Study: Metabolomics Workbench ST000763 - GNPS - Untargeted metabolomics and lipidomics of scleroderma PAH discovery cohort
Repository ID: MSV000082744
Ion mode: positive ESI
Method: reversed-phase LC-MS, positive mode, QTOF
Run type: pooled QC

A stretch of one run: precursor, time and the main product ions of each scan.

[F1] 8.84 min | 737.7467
{"peak_list": {"737.749": 999, "632.635": 702, "88.113": 312, "650.642": 255, "264.270": 157, "614.622": 61}}

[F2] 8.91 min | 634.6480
{"peak_list": {"634.644": 999, "616.637": 285, "266.283": 104, "268.299": 94, "265.270": 62, "264.268": 55, "294.313": 26, "284.296": 23, "368.387": 18, "368.403": 14, "252.264": 14}}

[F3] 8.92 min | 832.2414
{"peak_list": {"832.240": 999, "355.070": 331, "281.051": 118, "429.088": 66, "221.084": 64, "503.106": 55, "341.018": 44, "415.035": 35, "577.127": 27, "266.999": 21, "207.033": 15, "295.103": 14, "815.213": 14}}

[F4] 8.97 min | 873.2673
{"peak_list": {"873.267": 999, "59.064": 57, "855.726": 56, "786.602": 51, "184.075": 39, "855.699": 25, "855.769": 25, "856.745": 13, "855.756": 13, "781.533": 13, "599.485": 9, "575.461": 9, "837.734": 9, "786.564": 6, "601.511": 6, "575.507": 5, "573.488": 5}}

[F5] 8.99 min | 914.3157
{"peak_list": {"879.743": 999, "878.728": 405, "914.310": 311, "576.505": 107, "597.493": 83, "601.522": 69, "878.764": 54, "100.113": 51, "599.509": 44}}

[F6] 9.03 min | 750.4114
{"peak_list": {"709.381": 999, "88.113": 139, "617.178": 55, "88.079": 48, "432.356": 42}}

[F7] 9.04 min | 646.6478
{"peak_list": {"646.646": 999, "370.355": 293, "264.269": 255, "369.352": 170, "628.642": 87, "278.282": 77, "282.282": 50, "292.301": 35, "368.340": 29, "616.643": 22, "382.404": 21, "252.268": 20, "277.216": 17, "367.333": 15, "243.213": 15, "161.133": 15, "266.286": 13, "147.119": 13}}

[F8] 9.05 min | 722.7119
{"peak_list": {"722.711": 999, "425.365": 283, "449.361": 215, "59.063": 161, "575.503": 134, "607.568": 114, "423.349": 106, "463.373": 102, "561.489": 100, "623.645": 80, "369.348": 77, "479.414": 50, "589.513": 44, "491.410": 43, "605.652": 43, "505.421": 37, "437.362": 36, "535.475": 32}}

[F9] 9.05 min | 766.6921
{"peak_list": {"766.691": 999, "100.113": 147, "184.076": 11, "83.088": 11}}

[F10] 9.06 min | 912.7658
{"peak_list": {"912.760": 999, "877.726": 559, "575.501": 434, "615.496": 322, "599.503": 221, "895.737": 96, "577.519": 93, "621.488": 55, "617.515": 54, "597.488": 48, "613.477": 35, "601.516": 32, "285.222": 32, "595.473": 28}}

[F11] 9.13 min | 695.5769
{"peak_list": {"580.537": 999, "695.584": 673, "369.353": 141, "327.246": 53}}

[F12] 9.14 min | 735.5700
{"peak_list": {"735.563": 999, "370.355": 306, "369.350": 285, "717.643": 101, "367.225": 57, "672.566": 52, "349.214": 26, "304.230": 23, "551.486": 21, "257.222": 21, "161.140": 20, "303.230": 18, "177.162": 16, "149.130": 13, "462.368": 13}}

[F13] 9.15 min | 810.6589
{"peak_list": {"184.072": 999, "537.454": 178, "793.625": 128, "587.503": 124, "509.406": 116, "565.476": 108, "627.520": 93, "523.474": 91, "623.514": 85, "465.394": 84, "751.509": 76, "751.569": 70, "523.495": 65, "489.406": 63, "313.284": 50, "808.002": 49, "793.671": 48}}

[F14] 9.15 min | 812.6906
{"peak_list": {"517.423": 999, "795.652": 478, "184.072": 445, "595.475": 436, "515.407": 358, "597.485": 278, "711.574": 219, "261.222": 107, "777.640": 48, "810.040": 46, "491.416": 41, "100.112": 41, "335.253": 40}}

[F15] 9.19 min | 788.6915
{"peak_list": {"788.684": 999, "184.073": 160, "100.113": 80, "369.354": 27, "185.077": 24, "577.510": 21, "687.551": 20, "465.399": 17, "771.649": 16, "770.709": 15, "687.580": 12, "468.417": 11, "602.516": 11, "83.085": 8, "186.080": 7, "488.370": 6}}

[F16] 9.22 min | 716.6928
{"peak_list": {"716.693": 999, "59.063": 236, "88.111": 10}}

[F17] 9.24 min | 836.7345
{"peak_list": {"836.729": 999, "563.469": 317, "537.453": 200, "591.499": 135, "549.488": 111, "577.527": 78, "521.458": 65, "597.485": 55, "776.639": 54, "535.441": 51, "551.498": 50, "184.072": 50, "565.479": 44, "777.604": 40, "491.411": 39, "339.275": 39, "819.711": 38, "777.568": 38}}

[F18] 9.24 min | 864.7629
{"peak_list": {"864.757": 999, "829.725": 778, "573.484": 450, "551.500": 347, "261.221": 108, "565.476": 106, "811.719": 86, "577.514": 84, "591.497": 80, "847.721": 59, "590.491": 54, "549.479": 48, "567.492": 43, "563.470": 43, "575.516": 41, "846.740": 37, "545.457": 36, "564.468": 32}}

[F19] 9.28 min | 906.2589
{"peak_list": {"906.259": 999, "429.088": 238, "355.071": 154, "341.018": 77, "281.052": 51, "221.084": 44, "503.109": 18, "889.233": 16, "295.103": 16, "207.033": 15, "415.039": 14, "267.001": 13}}

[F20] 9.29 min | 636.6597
{"peak_list": {"636.666": 999, "618.653": 224, "268.300": 206, "368.389": 67, "537.539": 48, "286.309": 45, "601.521": 36, "339.301": 19, "337.263": 19, "267.195": 17, "264.273": 16, "618.595": 16, "601.503": 10}}

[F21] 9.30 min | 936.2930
{"peak_list": {"936.284": 999, "919.718": 166, "918.746": 67, "577.522": 40, "901.752": 33, "88.109": 15}}

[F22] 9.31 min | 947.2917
{"peak_list": {"947.289": 999, "59.064": 43, "664.509": 29, "883.753": 24, "690.500": 16, "100.116": 8, "661.479": 6}}

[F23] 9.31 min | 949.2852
{"peak_list": {"949.284": 999, "59.063": 35, "946.228": 28, "100.115": 19, "931.746": 18, "887.523": 13}}

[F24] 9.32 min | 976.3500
{"peak_list": {"88.113": 999}}

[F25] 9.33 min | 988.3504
{"peak_list": {"100.114": 999, "907.513": 359, "953.765": 355, "88.114": 328, "918.748": 149, "83.087": 135, "669.497": 128, "627.537": 82, "900.737": 49}}

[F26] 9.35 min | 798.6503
{"peak_list": {"798.654": 999, "575.503": 370, "391.289": 133, "501.389": 93, "525.393": 82, "713.574": 65, "527.400": 57, "577.520": 55, "184.071": 45, "713.605": 33, "499.388": 30, "161.133": 25, "738.416": 24, "780.563": 22, "716.617": 22, "747.501": 22, "547.484": 20, "736.564": 18}}

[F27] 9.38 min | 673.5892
{"peak_list": {"369.355": 999, "673.592": 975, "305.251": 167, "367.338": 125, "147.116": 77, "370.361": 61, "369.379": 61, "243.209": 60}}

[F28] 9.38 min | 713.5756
{"peak_list": {"496.445": 999, "468.411": 489, "440.381": 454, "495.441": 331, "439.378": 315, "467.411": 259, "524.476": 152, "713.569": 89, "523.473": 51}}

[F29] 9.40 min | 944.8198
{"peak_list": {"944.821": 999, "909.781": 377, "551.500": 54, "759.636": 35, "599.504": 33, "579.529": 29, "491.376": 29, "881.767": 25, "625.511": 25, "627.535": 24, "881.736": 22, "597.487": 21, "615.507": 21, "604.533": 19, "578.527": 18, "606.549": 16}}

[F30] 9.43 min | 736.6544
{"peak_list": {"736.650": 999, "701.571": 654, "551.507": 480, "431.284": 362, "463.384": 242, "437.401": 161, "179.000": 132, "701.651": 122, "719.571": 121, "577.530": 111, "683.567": 100, "369.342": 89, "719.534": 82, "463.359": 74, "603.530": 57, "74.098": 53, "519.450": 52, "439.369": 48}}
